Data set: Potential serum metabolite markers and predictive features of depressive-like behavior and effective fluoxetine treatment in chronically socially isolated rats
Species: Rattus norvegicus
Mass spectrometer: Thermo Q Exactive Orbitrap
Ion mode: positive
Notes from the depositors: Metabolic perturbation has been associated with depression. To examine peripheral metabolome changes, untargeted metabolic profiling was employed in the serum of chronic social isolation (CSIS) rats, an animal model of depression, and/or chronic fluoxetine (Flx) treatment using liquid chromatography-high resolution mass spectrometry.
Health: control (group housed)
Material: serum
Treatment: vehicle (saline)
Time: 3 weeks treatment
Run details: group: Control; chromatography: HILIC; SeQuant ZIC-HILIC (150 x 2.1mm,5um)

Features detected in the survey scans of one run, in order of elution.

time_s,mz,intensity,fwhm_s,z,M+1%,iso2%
872,187.1438,2.6e5,17,-,-,-
872,81.0474,4.3e4,17,-,-,-
872,227.1748,4.0e4,17,-,-,-
872,380.2548,3.4e4,93,-,-,-
872,209.1270,3.4e4,20,-,-,-
872,299.1822,3.2e4,106,-,-,-
872,136.0480,2.6e4,89,-,-,-
872,73.0841,2.3e4,116,-,-,-
872,243.9410,2.0e4,23,-,-,-
872,123.0914,2.0e4,30,-,-,-
876,90.0548,1.5e6,89,-,-,-
876,114.0661,7.7e5,30,-,-,-
876,141.1132,3.8e5,46,-,-,-
876,60.0446,2.4e5,37,-,-,-
876,250.1772,5.2e4,99,-,-,-
876,80.9479,4.9e4,63,-,-,-
876,133.0630,2.7e4,50,-,-,-
876,82.9448,2.1e4,60,-,-,-
879,83.0525,8.5e4,33,-,-,-
879,203.1390,7.2e4,20,-,-,-
879,171.0762,6.2e4,145,-,-,-
879,209.9458,3.6e4,43,-,-,-
879,356.3514,3.5e4,82,-,-,-
879,783.5695,2.8e4,92,-,-,-
879,160.1806,2.5e4,99,-,-,-
879,201.9906,2.4e4,116,-,-,-
879,162.0911,2.1e4,99,-,-,-
879,140.1067,2.1e4,27,-,-,-
879,85.0759,2.0e4,33,-,-,-
882,180.0863,3.7e5,17,-,-,-
882,162.0758,2.4e5,17,-,-,-
882,255.1333,2.2e5,40,1,13,-
882,172.1078,1.5e5,13,-,-,-
882,393.2967,6.0e4,92,-,-,-
882,202.0684,5.0e4,13,-,-,-
882,231.1697,4.5e4,17,-,-,-
882,83.0764,2.9e4,26,-,-,-
882,112.0392,2.3e4,30,-,-,-
882,342.3356,2.2e4,50,-,-,-
886,83.0579,4.6e5,60,-,-,-
886,74.0600,3.9e5,33,-,-,-
886,220.1053,3.6e5,13,-,-,-
886,199.1187,2.4e5,13,-,-,-
886,212.1390,4.8e4,26,-,-,-
886,81.0422,4.5e4,126,-,-,-
889,198.1235,9.2e5,16,-,-,-
889,154.1336,3.1e5,16,-,-,-
889,186.9808,3.7e4,116,-,-,-
889,83.0461,2.3e4,72,-,-,-
889,322.1864,2.1e4,16,-,-,-
889,243.0786,2.1e4,99,-,-,-
889,221.0917,2.0e4,46,-,-,-
889,116.0799,1.9e4,112,-,-,-
892,84.0573,5.3e5,43,-,-,-
892,260.1599,3.2e5,16,-,-,-
892,70.0651,1.9e5,66,-,-,-
892,203.1404,1.2e5,26,-,-,-
892,266.1857,8.1e4,13,-,-,-
892,81.0471,4.1e4,56,-,-,-
892,100.0721,2.6e4,112,-,-,-
892,188.0703,2.4e4,72,-,-,-
892,384.3461,2.0e4,46,-,-,-
892,205.0412,2.0e4,112,-,-,-
892,132.0805,1.9e4,63,-,-,-
896,84.0806,7.7e5,23,-,-,-
896,114.0661,7.3e5,33,-,-,-
896,74.0600,4.2e5,13,-,-,-
896,225.1317,2.7e5,16,1,8,-
896,204.1471,2.0e5,13,-,-,-
896,158.1285,1.4e5,16,-,-,-
896,884.4546,7.5e4,13,2,91,-
896,247.1134,5.8e4,16,-,-,-
896,404.1743,4.9e4,13,-,-,-
896,151.0299,2.8e4,53,-,-,-
896,119.0602,2.4e4,26,-,-,-
896,146.1173,2.3e4,69,-,-,-
896,94.5455,2.2e4,49,-,-,-
896,235.0894,1.9e4,53,-,-,-
896,202.1224,1.9e4,76,-,-,-
899,884.7057,8.9e4,13,-,-,-
899,884.2045,4.0e4,13,-,-,-
899,174.0815,2.0e4,63,-,-,-
902,217.1543,9.7e4,13,-,-,-
902,259.1394,3.9e4,13,-,-,-
902,232.1117,3.5e4,112,-,-,-
902,108.0573,2.1e4,50,-,-,-
905,211.1187,1.2e5,16,-,-,-
905,169.0455,5.7e4,53,-,-,-
905,193.0622,5.5e4,63,-,-,-
905,189.0730,4.3e4,59,-,-,-
905,246.1443,4.0e4,13,-,-,-
909,197.1030,5.1e5,16,-,-,-
909,276.1547,2.6e5,16,-,-,-
909,219.0849,1.6e5,13,-,-,-
909,180.0864,1.4e5,13,-,-,-
909,206.1140,9.6e4,13,-,-,-
909,110.0712,8.3e4,16,-,-,-
909,83.0686,5.8e4,56,-,-,-
909,166.0642,5.4e4,59,-,-,-
909,228.0969,3.0e4,36,-,-,-
